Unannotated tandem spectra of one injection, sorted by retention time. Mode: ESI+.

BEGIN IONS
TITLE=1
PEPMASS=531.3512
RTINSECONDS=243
70.0125 13
110.0293 44
127.0480 20
135.0803 16
155.0482 32
166.0284 17
207.0965 16
229.1320 58
230.1356 13
235.0961 517
236.0980 56
237.1113 12
279.2126 13
406.2989 16
513.3391 52
514.3411 19
531.3512 999
END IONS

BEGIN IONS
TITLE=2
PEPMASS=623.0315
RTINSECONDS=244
183.1206 38
229.1317 48
285.0789 44
289.9242 40
331.9410 63
351.9470 47
393.9600 169
413.9687 90
415.9626 107
455.9796 121
475.9873 169
477.9835 318
497.2387 59
540.0024 784
541.0049 89
558.0145 312
581.2844 71
623.0321 999
END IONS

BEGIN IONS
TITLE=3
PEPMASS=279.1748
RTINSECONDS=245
91.0079 417
98.9310 280
105.0265 466
115.0136 141
116.9457 148
117.0287 483
129.0321 204
155.0512 304
179.0560 161
191.0576 999
192.0646 285
203.0592 235
204.0685 238
205.0746 489
218.0822 304
219.0871 145
233.1103 479
279.1750 504
END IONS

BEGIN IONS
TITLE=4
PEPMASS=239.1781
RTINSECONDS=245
79.0051 422
81.0215 127
91.0079 700
93.0242 999
94.0283 77
95.0042 70
95.0403 163
98.9308 125
105.0009 128
105.0268 372
107.0426 459
116.9448 116
119.0457 100
121.0616 225
133.0639 267
134.9600 76
147.0819 146
163.1163 302
END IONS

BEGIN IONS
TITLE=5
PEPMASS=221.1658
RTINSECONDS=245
79.0053 368
81.0207 164
91.0079 726
93.0243 999
95.0398 216
98.9302 117
105.0266 451
107.0426 398
116.9451 119
119.0447 205
121.0628 154
133.0624 121
147.0812 226
163.1177 259
190.9733 143
203.1536 133
207.0073 187
208.9872 604
END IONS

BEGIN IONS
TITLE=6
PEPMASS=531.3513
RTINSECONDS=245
155.0491 24
229.1311 49
235.0964 139
279.1748 999
280.1790 44
531.3513 277
END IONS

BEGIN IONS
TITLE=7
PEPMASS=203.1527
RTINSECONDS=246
79.0061 165
81.0211 76
91.0083 521
105.0272 999
117.0282 229
118.0337 90
119.0460 504
120.0449 76
131.0462 319
133.0629 394
135.0826 77
145.0644 79
145.9449 84
146.0740 111
147.0815 442
160.9734 95
161.1026 102
203.1541 213
END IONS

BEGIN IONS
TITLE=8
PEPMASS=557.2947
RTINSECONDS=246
70.0137 445
120.0409 83
129.0646 102
170.0853 192
183.1198 64
195.0848 81
211.1178 73
215.1126 66
229.1326 105
244.1053 102
245.1031 95
263.1187 999
264.1221 183
279.1755 173
295.1468 345
301.0600 217
360.1797 892
361.1830 144
END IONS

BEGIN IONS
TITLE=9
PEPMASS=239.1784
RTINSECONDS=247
79.0048 374
81.0209 121
91.0080 716
93.0241 999
95.0408 96
98.9315 402
105.0012 89
105.0269 333
107.0423 396
116.9451 189
119.0458 100
121.0612 225
131.0473 80
133.0641 217
134.9598 100
147.0814 142
152.9739 112
163.1162 295
END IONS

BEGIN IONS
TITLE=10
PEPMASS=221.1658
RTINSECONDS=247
72.9961 155
79.0054 472
91.0084 818
93.0245 540
95.0416 153
98.9308 256
105.0003 153
105.0275 259
107.0422 199
116.9460 113
119.0452 160
134.9588 125
163.1187 140
169.0043 245
190.9716 400
196.9472 130
207.0051 413
208.9855 999
END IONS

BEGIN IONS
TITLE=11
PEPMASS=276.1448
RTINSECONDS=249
98.9308 263
102.0128 120
104.0095 672
105.0248 112
116.9447 160
117.0307 189
127.0726 187
132.9943 999
134.9590 136
150.0239 961
152.1125 156
176.9582 84
182.1228 165
194.9709 179
205.0727 110
218.0826 147
219.0322 102
228.1366 195
END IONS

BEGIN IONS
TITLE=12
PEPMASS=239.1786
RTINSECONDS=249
79.0051 344
81.0205 112
91.0079 600
93.0241 999
95.0040 74
95.0405 228
98.9312 550
105.0018 124
105.0269 384
107.0426 401
116.9462 302
119.0454 152
121.0611 241
133.0632 263
134.9593 237
147.0821 87
163.1163 229
203.1542 70
END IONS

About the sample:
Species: Pseudomonas fluorescens
MS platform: impact HD
Study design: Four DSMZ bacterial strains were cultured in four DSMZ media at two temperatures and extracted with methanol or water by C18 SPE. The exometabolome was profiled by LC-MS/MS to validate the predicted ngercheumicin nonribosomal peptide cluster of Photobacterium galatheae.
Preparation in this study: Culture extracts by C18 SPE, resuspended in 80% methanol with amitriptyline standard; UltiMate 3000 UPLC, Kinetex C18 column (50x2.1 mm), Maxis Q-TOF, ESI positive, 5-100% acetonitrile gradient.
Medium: DSMZ medium 535
Setting: growth temperature 28 C
Strain: DSM 106121
Extract: methanol
Dataset: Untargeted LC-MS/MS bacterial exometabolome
